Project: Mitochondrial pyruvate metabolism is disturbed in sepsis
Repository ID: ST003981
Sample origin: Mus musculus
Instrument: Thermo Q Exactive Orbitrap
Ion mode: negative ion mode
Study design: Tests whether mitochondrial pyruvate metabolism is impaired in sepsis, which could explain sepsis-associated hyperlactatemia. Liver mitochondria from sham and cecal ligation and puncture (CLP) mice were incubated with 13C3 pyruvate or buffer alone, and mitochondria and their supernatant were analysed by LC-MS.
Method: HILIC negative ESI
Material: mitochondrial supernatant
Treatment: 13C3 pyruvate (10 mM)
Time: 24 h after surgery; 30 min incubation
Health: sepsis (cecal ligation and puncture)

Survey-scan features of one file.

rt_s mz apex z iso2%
1320 115.921 2.6e7 - -
1321 130.944 1.4e7 - -
1328 87.045 2.3e7 - -
1335 130.944 1.5e7 - -
1335 300.253 4.2e7 1 -
1342 130.944 1.4e7 1 -
1344 159.103 1.9e7 - -
1344 130.944 1.5e7 - -
1350 159.103 1.9e7 - -
1351 115.921 3.0e7 - -
1351 130.944 1.6e7 1 -
1352 87.045 2.2e7 - -
1365 141.092 1.8e7 - -
1365 228.160 1.6e7 - -
1368 87.045 2.4e7 - -
1368 141.092 2.1e7 1 -
1371 214.144 2.1e7 1 -
1374 87.045 2.2e7 - -
1375 258.134 1.4e7 1 -
1375 210.077 1.2e7 1 -
1379 228.123 5.9e7 1 1
1379 87.045 2.3e7 - -
1381 212.129 6.7e7 - -
1383 128.108 1.4e7 - -
1386 115.921 3.2e7 - -
1386 87.045 2.2e7 - -
1387 227.148 5.2e7 1 -
1387 128.108 2.4e7 1 -
1388 130.944 1.7e7 - -
1388 226.144 4.0e8 - -
1389 212.075 2.3e7 - -
1393 254.139 3.9e7 - -
1395 212.075 2.4e7 - -
1399 115.921 2.9e7 - -
1401 87.045 2.2e7 - -
1402 212.075 2.4e7 - -
1410 115.921 2.8e7 - -
1410 211.134 1.8e7 - -
1416 211.134 1.5e7 - -
1418 130.944 1.6e7 - -
